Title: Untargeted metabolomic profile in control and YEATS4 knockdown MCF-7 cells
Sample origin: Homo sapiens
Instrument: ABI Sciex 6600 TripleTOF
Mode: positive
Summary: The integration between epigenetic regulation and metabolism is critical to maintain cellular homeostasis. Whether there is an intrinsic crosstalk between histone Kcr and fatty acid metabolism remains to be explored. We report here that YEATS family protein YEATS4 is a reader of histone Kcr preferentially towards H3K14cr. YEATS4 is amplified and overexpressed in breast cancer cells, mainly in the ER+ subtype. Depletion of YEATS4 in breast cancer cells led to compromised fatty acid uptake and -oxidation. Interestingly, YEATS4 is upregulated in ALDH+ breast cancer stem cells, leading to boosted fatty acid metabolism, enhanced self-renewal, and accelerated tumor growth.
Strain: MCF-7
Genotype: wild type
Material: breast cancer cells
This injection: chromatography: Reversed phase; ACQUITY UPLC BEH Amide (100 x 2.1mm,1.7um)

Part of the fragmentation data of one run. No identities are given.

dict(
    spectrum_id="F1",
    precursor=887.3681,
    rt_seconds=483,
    ions=[(163.074, 33), (204.095, 66), (222.101, 100), (384.167, 66), (414.295, 33), (528.202, 33), (546.208, 50), (708.290, 66), (852.354, 50), (870.371, 83)]
)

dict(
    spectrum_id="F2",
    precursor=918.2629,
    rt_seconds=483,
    ions=[(70.066, 14), (184.078, 14), (222.099, 14), (232.266, 14), (660.165, 14), (789.237, 21), (806.481, 14), (887.470, 14), (899.471, 14), (918.261, 100)]
)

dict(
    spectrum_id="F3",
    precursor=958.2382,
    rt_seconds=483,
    ions=[(175.862, 8), (176.179, 8), (184.084, 8), (204.099, 8), (262.297, 8), (272.113, 8), (287.160, 8), (918.257, 25), (918.491, 16), (958.233, 100)]
)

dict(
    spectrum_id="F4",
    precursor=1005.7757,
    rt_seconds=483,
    ions=[(366.436, 67), (475.416, 67), (500.673, 67), (613.184, 67), (885.842, 67), (956.455, 67), (957.985, 67), (958.272, 67), (958.468, 100), (1005.771, 100)]
)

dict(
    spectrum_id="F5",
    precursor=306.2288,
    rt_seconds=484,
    ions=[(74.009, 18), (75.072, 18), (76.045, 18), (84.046, 27), (85.045, 18), (86.099, 45), (86.921, 18), (177.036, 36), (184.080, 100), (186.082, 36)]
)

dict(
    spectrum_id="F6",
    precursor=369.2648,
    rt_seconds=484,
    ions=[(58.067, 18), (84.082, 18), (86.100, 18), (97.027, 18), (104.108, 36), (184.080, 74), (185.084, 45), (186.088, 100), (241.164, 27), (369.264, 73)]
)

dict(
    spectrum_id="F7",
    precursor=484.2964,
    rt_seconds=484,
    ions=[(84.082, 2), (351.257, 4), (369.264, 1), (484.297, 100)]
)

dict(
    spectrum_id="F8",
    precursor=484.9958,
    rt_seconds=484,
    ions=[(58.064, 13), (84.081, 57), (97.030, 50), (112.054, 13), (128.110, 16), (240.178, 13), (351.254, 50), (352.259, 100), (369.264, 21), (370.269, 19)]
)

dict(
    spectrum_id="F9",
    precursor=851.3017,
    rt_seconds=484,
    ions=[(84.082, 5), (181.017, 3), (184.076, 3), (186.103, 3), (198.033, 5), (351.252, 5), (352.259, 8), (484.309, 5), (485.297, 100), (851.292, 71)]
)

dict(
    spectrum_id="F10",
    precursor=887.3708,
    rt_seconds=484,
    ions=[(86.097, 21), (204.097, 52), (222.106, 100), (384.159, 52), (546.224, 65), (690.269, 42), (708.282, 95), (851.308, 31), (852.338, 62), (870.329, 83)]
)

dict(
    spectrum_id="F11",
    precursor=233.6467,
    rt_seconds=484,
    ions=[(41.040, 6), (45.035, 6), (56.053, 9), (58.066, 6), (80.052, 9), (83.052, 6), (84.047, 16), (106.036, 6), (123.060, 100), (155.081, 9)]
)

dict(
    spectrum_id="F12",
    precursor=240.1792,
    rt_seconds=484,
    ions=[(45.041, 33), (58.070, 67), (73.030, 33), (77.906, 33), (83.047, 33), (84.077, 33), (91.048, 33), (92.965, 33), (98.978, 33), (123.057, 100)]
)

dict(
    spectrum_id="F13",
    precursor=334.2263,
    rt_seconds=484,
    ions=[(70.066, 20), (84.091, 20), (98.989, 20), (101.037, 20), (112.021, 40), (126.092, 20), (147.090, 40), (256.982, 40), (274.995, 40), (306.232, 100)]
)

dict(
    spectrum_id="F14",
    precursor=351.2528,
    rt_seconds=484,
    ions=[(46.056, 50), (58.066, 50), (70.067, 50), (70.883, 50), (84.050, 100), (147.082, 100), (209.127, 100), (240.191, 100), (306.220, 100), (333.192, 100)]
)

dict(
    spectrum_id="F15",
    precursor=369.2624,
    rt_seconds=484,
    ions=[(84.082, 27), (97.032, 14), (104.107, 20), (134.052, 14), (158.024, 14), (184.078, 46), (185.079, 34), (186.086, 68), (241.168, 34), (369.261, 100)]
)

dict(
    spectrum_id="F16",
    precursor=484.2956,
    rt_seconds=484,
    ions=[(84.082, 2), (351.254, 4), (369.264, 1), (484.297, 100)]
)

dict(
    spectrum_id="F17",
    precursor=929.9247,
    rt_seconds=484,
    ions=[(351.249, 6), (369.277, 2), (482.811, 1), (484.300, 100), (486.232, 1), (529.896, 1), (607.691, 1), (870.557, 1), (929.924, 4)]
)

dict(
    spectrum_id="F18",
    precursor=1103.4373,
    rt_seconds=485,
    ions=[(180.094, 32), (198.932, 5), (248.087, 5), (519.696, 5), (929.671, 5), (929.984, 5), (957.959, 5), (1001.937, 5), (1005.887, 5), (1103.440, 100)]
)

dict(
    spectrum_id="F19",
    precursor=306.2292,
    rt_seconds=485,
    ions=[(58.071, 20), (84.049, 40), (85.044, 40), (86.100, 100), (125.007, 40), (130.052, 40), (177.038, 40), (184.084, 100), (186.086, 60), (306.230, 80)]
)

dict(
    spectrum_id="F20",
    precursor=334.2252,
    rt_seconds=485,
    ions=[(57.070, 16), (58.067, 16), (86.098, 47), (136.068, 31), (136.938, 47), (147.084, 78), (256.980, 31), (265.084, 31), (285.001, 31), (306.232, 100)]
)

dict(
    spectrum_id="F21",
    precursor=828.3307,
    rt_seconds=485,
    ions=[(56.052, 40), (70.069, 40), (101.074, 40), (163.062, 60), (324.165, 40), (325.120, 100), (374.171, 80), (487.181, 80), (492.365, 40), (697.351, 60)]
)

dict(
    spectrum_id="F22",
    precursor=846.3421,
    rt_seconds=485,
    ions=[(70.065, 9), (86.100, 9), (104.057, 6), (163.062, 18), (184.080, 6), (237.975, 6), (289.106, 18), (325.125, 100), (487.184, 40), (649.245, 9)]
)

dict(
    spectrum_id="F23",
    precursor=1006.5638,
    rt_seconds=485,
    ions=[(184.084, 16), (192.216, 16), (355.974, 16), (453.447, 16), (802.204, 16), (838.445, 16), (911.931, 16), (912.432, 16), (954.265, 24), (1006.556, 100)]
)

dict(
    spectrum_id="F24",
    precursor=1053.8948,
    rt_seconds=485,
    ions=[(42.911, 40), (74.064, 40), (184.086, 40), (259.940, 40), (395.782, 40), (422.029, 40), (521.280, 40), (1006.587, 60), (1006.761, 100), (1012.164, 60)]
)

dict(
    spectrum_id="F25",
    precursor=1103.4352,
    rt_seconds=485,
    ions=[(46.020, 7), (62.052, 7), (69.946, 7), (163.107, 7), (180.094, 52), (292.916, 7), (1053.821, 15), (1054.049, 15), (1054.218, 18), (1103.449, 100)]
)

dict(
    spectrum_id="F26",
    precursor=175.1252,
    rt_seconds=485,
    ions=[(60.057, 9), (70.068, 100), (71.050, 1), (72.083, 2), (116.075, 3), (130.102, 2)]
)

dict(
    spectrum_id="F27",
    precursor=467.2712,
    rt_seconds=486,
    ions=[(60.057, 11), (70.066, 100), (72.082, 4), (86.097, 3), (116.072, 6), (130.100, 4), (146.085, 3), (173.824, 3), (184.082, 4), (467.275, 17)]
)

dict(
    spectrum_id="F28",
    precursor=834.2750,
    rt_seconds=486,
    ions=[(70.067, 58), (72.081, 58), (84.047, 58), (86.098, 58), (87.060, 43), (114.058, 43), (120.085, 43), (187.076, 100), (300.137, 58), (374.168, 72)]
)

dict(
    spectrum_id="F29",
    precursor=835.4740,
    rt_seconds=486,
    ions=[(56.053, 28), (70.067, 73), (84.046, 28), (86.098, 100), (101.072, 28), (102.057, 37), (148.067, 46), (187.074, 46), (300.132, 46), (835.465, 46)]
)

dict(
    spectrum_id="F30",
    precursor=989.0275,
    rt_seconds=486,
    ions=[(70.066, 40), (86.065, 30), (102.059, 50), (148.064, 40), (187.078, 100), (300.127, 82), (413.212, 74), (414.221, 40), (514.283, 50), (956.516, 40)]
)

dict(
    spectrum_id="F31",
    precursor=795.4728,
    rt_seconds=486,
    ions=[(70.066, 28), (84.048, 28), (159.081, 28), (172.077, 14), (184.091, 14), (184.933, 14), (185.090, 14), (198.132, 14), (241.096, 28), (601.357, 100)]
)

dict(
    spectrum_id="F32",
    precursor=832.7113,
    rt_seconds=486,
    ions=[(44.049, 40), (70.070, 100), (84.048, 80), (86.098, 80), (101.075, 80), (102.059, 60), (148.067, 80), (413.234, 60), (514.277, 60), (795.495, 60)]
)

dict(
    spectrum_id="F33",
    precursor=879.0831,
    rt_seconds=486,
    ions=[(74.062, 21), (84.046, 35), (86.100, 71), (102.056, 35), (114.057, 28), (148.065, 100), (159.077, 21), (187.078, 35), (300.129, 43), (413.220, 28)]
)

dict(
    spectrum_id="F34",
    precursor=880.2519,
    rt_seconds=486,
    ions=[(70.065, 41), (86.095, 41), (101.075, 33), (102.059, 41), (114.060, 41), (120.083, 33), (148.063, 60), (187.076, 100), (259.104, 33), (300.134, 41)]
)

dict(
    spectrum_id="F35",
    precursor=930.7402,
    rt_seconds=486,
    ions=[(86.098, 83), (102.059, 27), (114.060, 27), (148.065, 27), (187.080, 66), (259.098, 27), (300.129, 100), (301.131, 27), (413.217, 36), (514.274, 36)]
)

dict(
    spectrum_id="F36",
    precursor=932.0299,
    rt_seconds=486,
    ions=[(84.047, 39), (86.100, 96), (114.054, 39), (187.080, 65), (215.151, 39), (300.134, 83), (301.136, 39), (413.220, 100), (514.258, 52), (833.869, 39)]
)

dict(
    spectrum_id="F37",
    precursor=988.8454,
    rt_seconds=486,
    ions=[(72.083, 27), (86.099, 55), (114.053, 27), (148.067, 36), (187.080, 45), (300.129, 100), (413.223, 45), (514.280, 45), (515.278, 27), (956.511, 45)]
)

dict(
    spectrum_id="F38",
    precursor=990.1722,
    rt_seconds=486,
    ions=[(70.070, 25), (72.081, 25), (86.099, 37), (102.059, 37), (187.076, 75), (300.125, 81), (413.217, 62), (514.274, 62), (957.211, 37), (957.532, 100)]
)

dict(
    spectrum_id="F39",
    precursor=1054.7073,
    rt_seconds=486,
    ions=[(70.065, 67), (120.083, 100), (300.139, 100), (301.136, 67), (347.168, 67), (413.237, 67), (414.218, 67), (470.239, 67), (514.258, 100), (735.216, 67)]
)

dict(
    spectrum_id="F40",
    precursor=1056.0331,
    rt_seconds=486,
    ions=[(184.086, 50), (187.082, 50), (227.120, 50), (300.142, 75), (413.217, 75), (1053.378, 100), (1053.574, 75), (1053.788, 75), (1053.980, 75), (1054.496, 75)]
)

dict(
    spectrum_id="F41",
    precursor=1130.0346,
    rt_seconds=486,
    ions=[(86.100, 50), (295.862, 50), (300.129, 50), (413.231, 50), (414.223, 50), (1054.637, 75), (1054.847, 100), (1055.961, 75), (1056.244, 100), (1126.409, 75)]
)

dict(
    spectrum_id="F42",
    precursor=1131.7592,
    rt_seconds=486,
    ions=[(86.099, 24), (300.129, 16), (413.223, 24), (491.324, 16), (1095.057, 16), (1118.213, 16), (1125.825, 16), (1129.836, 32), (1129.988, 100), (1130.191, 24)]
)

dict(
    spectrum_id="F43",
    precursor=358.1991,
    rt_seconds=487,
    ions=[(71.073, 2), (81.038, 2), (86.099, 6), (98.990, 2), (104.111, 2), (106.031, 2), (125.001, 5), (127.044, 3), (175.121, 6), (184.080, 100)]
)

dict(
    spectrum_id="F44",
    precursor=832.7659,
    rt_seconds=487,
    ions=[(56.991, 23), (70.067, 34), (84.048, 23), (86.098, 100), (148.067, 34), (184.082, 45), (187.076, 45), (258.112, 34), (259.104, 34), (300.125, 56)]
)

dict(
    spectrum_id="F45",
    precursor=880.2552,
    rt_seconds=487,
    ions=[(70.066, 35), (84.047, 47), (86.097, 100), (102.058, 35), (120.083, 47), (159.083, 35), (187.080, 96), (258.121, 47), (300.132, 75), (514.261, 47)]
)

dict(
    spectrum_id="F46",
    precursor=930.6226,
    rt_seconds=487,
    ions=[(84.047, 55), (86.099, 73), (102.056, 37), (187.078, 100), (300.134, 91), (347.163, 73), (413.209, 91), (414.212, 55), (514.270, 55), (515.278, 55)]
)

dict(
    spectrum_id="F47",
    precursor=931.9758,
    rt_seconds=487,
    ions=[(44.051, 21), (86.099, 100), (114.056, 53), (120.083, 21), (131.083, 21), (148.062, 21), (187.078, 53), (300.134, 74), (413.223, 53), (514.286, 53)]
)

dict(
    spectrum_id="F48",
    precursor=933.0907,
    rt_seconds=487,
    ions=[(44.052, 40), (70.069, 80), (72.083, 60), (86.094, 80), (102.059, 60), (187.076, 80), (300.134, 80), (347.176, 60), (413.214, 80), (514.280, 100)]
)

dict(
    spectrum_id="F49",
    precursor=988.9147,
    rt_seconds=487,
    ions=[(72.085, 52), (86.099, 87), (101.075, 52), (114.062, 70), (120.086, 52), (244.097, 70), (300.129, 87), (808.434, 70), (956.519, 100), (956.845, 70)]
)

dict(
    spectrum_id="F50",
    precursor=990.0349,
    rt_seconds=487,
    ions=[(72.085, 62), (84.046, 62), (86.098, 77), (244.108, 62), (319.210, 62), (470.257, 62), (956.858, 62), (957.189, 100), (957.511, 62), (987.664, 62)]
)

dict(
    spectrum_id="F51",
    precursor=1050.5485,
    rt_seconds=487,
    ions=[(86.098, 47), (136.084, 31), (216.102, 31), (218.156, 31), (228.145, 31), (278.122, 31), (319.202, 100), (320.222, 31), (470.245, 47), (983.146, 47)]
)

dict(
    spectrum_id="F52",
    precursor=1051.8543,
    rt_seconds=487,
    ions=[(72.082, 100), (84.051, 50), (86.099, 75), (87.056, 50), (129.097, 50), (136.081, 50), (216.104, 50), (229.086, 50), (319.212, 100), (1049.554, 100)]
)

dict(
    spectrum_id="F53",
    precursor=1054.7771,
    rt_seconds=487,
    ions=[(86.097, 67), (114.054, 67), (187.076, 100), (272.136, 67), (300.132, 67), (357.155, 67), (413.191, 67), (470.248, 67), (579.550, 67), (711.386, 67)]
)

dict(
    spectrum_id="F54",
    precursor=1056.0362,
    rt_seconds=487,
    ions=[(86.102, 67), (136.082, 67), (148.062, 67), (187.084, 67), (300.127, 100), (347.852, 67), (413.217, 67), (470.248, 67), (937.512, 67), (1053.565, 100)]
)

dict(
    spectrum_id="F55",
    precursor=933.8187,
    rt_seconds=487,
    ions=[(70.063, 67), (72.086, 67), (84.047, 67), (86.102, 67), (114.059, 67), (120.083, 67), (244.101, 67), (423.956, 67), (470.244, 100), (709.367, 100)]
)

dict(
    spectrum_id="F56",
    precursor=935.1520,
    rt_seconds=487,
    ions=[(72.086, 60), (86.099, 100), (104.054, 80), (120.089, 80), (244.099, 80), (246.121, 60), (278.117, 60), (319.220, 100), (357.142, 80), (470.244, 100)]
)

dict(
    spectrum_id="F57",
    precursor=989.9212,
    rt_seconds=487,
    ions=[(72.085, 27), (86.103, 36), (102.056, 27), (120.083, 36), (187.080, 27), (319.204, 48), (357.158, 36), (470.244, 36), (957.175, 81), (957.523, 100)]
)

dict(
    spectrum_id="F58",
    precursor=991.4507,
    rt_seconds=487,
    ions=[(56.050, 40), (70.067, 60), (86.095, 80), (88.043, 40), (102.055, 40), (244.099, 80), (319.197, 60), (357.152, 100), (470.244, 80), (581.283, 60)]
)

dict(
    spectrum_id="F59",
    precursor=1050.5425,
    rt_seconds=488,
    ions=[(86.102, 44), (244.103, 85), (259.095, 44), (319.212, 100), (357.158, 44), (450.259, 44), (470.235, 44), (581.307, 44), (709.374, 59), (745.867, 44)]
)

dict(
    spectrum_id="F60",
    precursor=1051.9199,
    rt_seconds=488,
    ions=[(72.083, 40), (86.100, 54), (120.082, 40), (244.103, 100), (319.212, 72), (357.160, 54), (450.265, 40), (470.241, 54), (709.374, 40), (795.907, 40)]
)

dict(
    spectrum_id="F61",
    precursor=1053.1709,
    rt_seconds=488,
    ions=[(72.083, 60), (86.098, 60), (218.160, 80), (319.207, 80), (357.155, 100), (470.235, 60), (709.382, 60), (1049.800, 60), (1050.911, 60), (1051.052, 60)]
)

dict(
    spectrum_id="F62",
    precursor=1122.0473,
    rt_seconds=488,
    ions=[(70.070, 67), (86.099, 100), (120.088, 67), (244.110, 67), (319.204, 67), (320.210, 67), (429.090, 67), (451.259, 67), (470.238, 67), (1120.079, 100)]
)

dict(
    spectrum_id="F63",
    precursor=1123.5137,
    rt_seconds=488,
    ions=[(102.056, 10), (147.112, 10), (170.099, 10), (229.094, 10), (244.106, 16), (319.212, 10), (470.247, 16), (823.245, 10), (1120.587, 16), (1121.914, 100)]
)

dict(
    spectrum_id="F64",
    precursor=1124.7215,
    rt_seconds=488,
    ions=[(86.098, 50), (184.082, 100), (319.202, 50), (744.167, 50), (1037.940, 75), (1059.174, 50), (1103.672, 50), (1120.116, 50), (1120.573, 50), (1122.182, 75)]
)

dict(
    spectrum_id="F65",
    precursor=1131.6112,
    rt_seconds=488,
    ions=[(141.108, 50), (175.121, 75), (184.080, 50), (274.161, 50), (283.196, 50), (1124.589, 100), (1124.844, 99), (1124.966, 99), (1125.112, 75), (1125.230, 75)]
)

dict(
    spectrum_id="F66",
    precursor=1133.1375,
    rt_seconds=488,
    ions=[(274.152, 67), (274.830, 33), (300.134, 33), (308.124, 33), (331.783, 33), (334.915, 33), (396.212, 33), (515.268, 67), (1129.208, 67), (1131.613, 100)]
)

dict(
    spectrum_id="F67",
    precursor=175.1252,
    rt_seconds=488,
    ions=[(60.058, 8), (70.068, 100), (71.051, 2), (72.085, 2), (116.074, 3), (130.102, 2)]
)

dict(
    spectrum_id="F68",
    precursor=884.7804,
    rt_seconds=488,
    ions=[(60.058, 10), (70.068, 100), (72.082, 14), (84.048, 4), (86.099, 10), (116.078, 6), (120.089, 8), (130.102, 6), (136.082, 6), (244.097, 6)]
)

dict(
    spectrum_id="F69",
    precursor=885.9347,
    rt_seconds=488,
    ions=[(42.993, 29), (56.050, 29), (72.081, 100), (84.045, 29), (86.100, 72), (229.094, 43), (244.097, 72), (357.152, 58), (450.256, 43), (709.367, 43)]
)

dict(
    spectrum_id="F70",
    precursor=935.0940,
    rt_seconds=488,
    ions=[(72.085, 43), (86.100, 100), (102.058, 54), (120.082, 54), (229.090, 32), (244.099, 83), (319.220, 32), (357.155, 59), (358.146, 32), (470.241, 43)]
)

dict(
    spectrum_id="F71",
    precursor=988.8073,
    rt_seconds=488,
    ions=[(72.083, 59), (86.099, 100), (104.057, 73), (120.083, 59), (218.165, 44), (244.106, 59), (319.207, 73), (357.150, 73), (470.244, 44), (471.254, 44)]
)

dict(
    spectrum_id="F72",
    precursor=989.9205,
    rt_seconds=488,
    ions=[(72.086, 49), (86.096, 100), (114.057, 29), (244.101, 39), (300.129, 29), (319.212, 54), (357.155, 39), (470.247, 39), (709.344, 51), (957.202, 39)]
)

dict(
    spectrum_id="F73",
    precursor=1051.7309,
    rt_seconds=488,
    ions=[(84.050, 37), (86.100, 37), (218.150, 37), (244.108, 37), (319.210, 100), (357.155, 37), (442.243, 37), (470.247, 49), (808.421, 49), (994.734, 49)]
)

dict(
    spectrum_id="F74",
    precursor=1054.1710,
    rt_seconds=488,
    ions=[(72.085, 60), (184.084, 40), (244.099, 40), (808.441, 100), (1049.545, 60), (1050.547, 60), (1050.729, 60), (1051.718, 60), (1051.859, 60), (1052.174, 60)]
)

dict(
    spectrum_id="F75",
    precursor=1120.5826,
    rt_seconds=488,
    ions=[(72.083, 40), (200.147, 40), (244.103, 40), (319.220, 60), (1022.702, 60), (1053.405, 60), (1054.176, 80), (1054.491, 80), (1118.912, 60), (1120.573, 100)]
)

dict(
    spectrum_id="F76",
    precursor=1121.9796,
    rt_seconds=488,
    ions=[(86.099, 50), (120.082, 50), (173.096, 50), (184.084, 50), (218.160, 50), (244.106, 50), (319.212, 100), (357.152, 50), (1119.458, 75), (1120.248, 75)]
)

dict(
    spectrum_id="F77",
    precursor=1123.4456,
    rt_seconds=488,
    ions=[(86.099, 8), (120.085, 6), (184.078, 6), (319.204, 8), (358.141, 6), (391.237, 6), (404.332, 6), (1061.370, 8), (1121.801, 11), (1123.439, 100)]
)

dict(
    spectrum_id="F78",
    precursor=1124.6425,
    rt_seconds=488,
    ions=[(282.128, 67), (319.212, 67), (470.260, 67), (614.137, 67), (709.352, 67), (994.508, 67), (1027.115, 67), (1109.399, 67), (1116.000, 67), (1121.862, 100)]
)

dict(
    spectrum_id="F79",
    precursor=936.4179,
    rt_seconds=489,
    ions=[(72.086, 48), (86.099, 100), (104.057, 32), (106.939, 32), (114.062, 32), (120.089, 81), (244.101, 65), (357.155, 89), (709.371, 48), (936.410, 48)]
)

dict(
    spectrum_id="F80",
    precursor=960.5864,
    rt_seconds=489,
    ions=[(66.004, 6), (184.082, 10), (187.074, 6), (335.170, 6), (446.230, 6), (551.036, 6), (642.301, 6), (862.770, 6), (943.075, 10), (960.587, 100)]
)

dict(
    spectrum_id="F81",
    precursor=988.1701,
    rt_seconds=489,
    ions=[(72.081, 100), (84.045, 60), (86.098, 80), (244.103, 80), (319.194, 80), (357.158, 60), (470.254, 80), (688.837, 60), (924.839, 60), (960.587, 100)]
)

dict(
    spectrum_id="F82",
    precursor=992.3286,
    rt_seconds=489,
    ions=[(56.050, 60), (72.082, 60), (86.099, 100), (244.101, 60), (319.205, 60), (357.155, 100), (470.241, 60), (709.363, 80), (710.363, 60), (955.511, 80)]
)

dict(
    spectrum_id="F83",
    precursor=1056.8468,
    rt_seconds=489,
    ions=[(72.079, 15), (89.882, 15), (120.085, 15), (170.930, 15), (175.129, 15), (295.297, 15), (470.229, 23), (1053.820, 23), (1055.203, 23), (1056.847, 100)]
)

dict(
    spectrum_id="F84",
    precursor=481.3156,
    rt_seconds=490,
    ions=[(84.083, 44), (86.099, 23), (129.105, 100), (130.110, 13), (234.153, 16), (240.143, 20), (241.148, 10), (399.247, 20), (400.256, 10), (472.780, 15)]
)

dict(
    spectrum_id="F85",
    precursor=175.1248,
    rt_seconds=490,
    ions=[(60.057, 8), (70.067, 100), (71.050, 2), (72.083, 2), (116.073, 2), (130.102, 2)]
)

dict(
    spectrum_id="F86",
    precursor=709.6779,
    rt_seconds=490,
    ions=[(70.067, 100), (106.052, 71), (655.572, 45), (655.777, 50), (655.975, 44), (656.166, 16), (661.368, 14), (661.577, 23), (707.388, 29), (707.534, 15)]
)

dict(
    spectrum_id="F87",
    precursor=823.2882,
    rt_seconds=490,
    ions=[(102.056, 3), (106.056, 3), (655.777, 7), (779.766, 4), (788.940, 4), (810.432, 4), (810.612, 7), (810.776, 6), (820.469, 4), (823.289, 100)]
)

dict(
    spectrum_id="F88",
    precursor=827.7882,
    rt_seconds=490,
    ions=[(810.448, 7), (810.624, 4), (823.294, 6), (823.459, 8), (823.632, 5), (823.802, 4), (824.956, 6), (825.129, 6), (825.400, 5), (827.784, 100)]
)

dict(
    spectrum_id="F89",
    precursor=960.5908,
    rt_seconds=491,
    ions=[(61.969, 3), (70.066, 3), (110.938, 3), (825.392, 4), (827.796, 21), (827.950, 100), (828.115, 75), (828.289, 68), (828.459, 7), (960.587, 46)]
)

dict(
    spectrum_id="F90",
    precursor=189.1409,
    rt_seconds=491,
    ions=[(60.060, 9), (67.054, 6), (69.033, 6), (70.068, 24), (74.073, 6), (84.083, 100), (85.068, 6), (86.101, 6), (106.907, 6), (144.121, 15)]
)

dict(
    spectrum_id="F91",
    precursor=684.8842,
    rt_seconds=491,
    ions=[(70.068, 21), (84.082, 16), (86.097, 21), (129.107, 26), (148.064, 16), (402.225, 21), (655.577, 21), (655.772, 100), (655.981, 26), (656.175, 21)]
)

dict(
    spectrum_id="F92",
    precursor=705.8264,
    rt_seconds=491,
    ions=[(70.066, 18), (86.099, 67), (102.059, 18), (114.058, 24), (129.115, 18), (443.703, 18), (569.278, 24), (655.775, 61), (655.973, 24), (705.828, 100)]
)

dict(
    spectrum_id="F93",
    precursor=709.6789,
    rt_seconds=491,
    ions=[(106.053, 100), (655.577, 60), (655.783, 69), (655.977, 68), (661.170, 20), (661.376, 26), (661.579, 26), (706.108, 20), (707.244, 32), (707.389, 39)]
)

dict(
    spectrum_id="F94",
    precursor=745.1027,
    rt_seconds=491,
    ions=[(106.053, 22), (217.095, 7), (604.039, 10), (605.051, 15), (655.581, 10), (655.768, 12), (655.981, 12), (661.380, 10), (661.572, 10), (745.097, 100)]
)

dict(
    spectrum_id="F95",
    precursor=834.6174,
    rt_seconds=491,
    ions=[(70.073, 3), (86.098, 3), (120.083, 3), (129.102, 3), (268.069, 3), (355.079, 3), (745.101, 4), (745.438, 4), (831.960, 4), (834.613, 100)]
)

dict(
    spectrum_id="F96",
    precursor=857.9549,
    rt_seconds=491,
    ions=[(828.117, 18), (828.283, 29), (828.453, 100), (828.635, 32), (828.797, 11), (828.967, 11), (834.276, 8), (834.454, 23), (834.617, 26), (834.783, 11)]
)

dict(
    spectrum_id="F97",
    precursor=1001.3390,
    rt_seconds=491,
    ions=[(758.216, 4), (804.157, 4), (828.117, 4), (828.295, 9), (828.457, 17), (828.615, 7), (828.801, 4), (828.955, 5), (969.548, 4), (1001.342, 100)]
)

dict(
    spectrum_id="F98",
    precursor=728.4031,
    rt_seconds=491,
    ions=[(84.046, 50), (86.097, 100), (90.111, 50), (129.110, 50), (129.932, 50), (163.941, 50), (175.889, 50), (198.783, 50), (212.072, 50), (217.841, 50)]
)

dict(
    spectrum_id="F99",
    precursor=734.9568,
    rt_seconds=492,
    ions=[(104.054, 40), (106.053, 100), (156.038, 40), (184.086, 40), (217.087, 60), (538.762, 40), (637.138, 40), (655.585, 40), (655.775, 40), (655.981, 60)]
)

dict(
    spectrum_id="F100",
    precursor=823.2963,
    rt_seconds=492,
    ions=[(129.107, 10), (635.146, 10), (655.772, 15), (655.973, 10), (707.105, 10), (707.255, 10), (792.637, 10), (801.923, 10), (805.947, 10), (823.299, 100)]
)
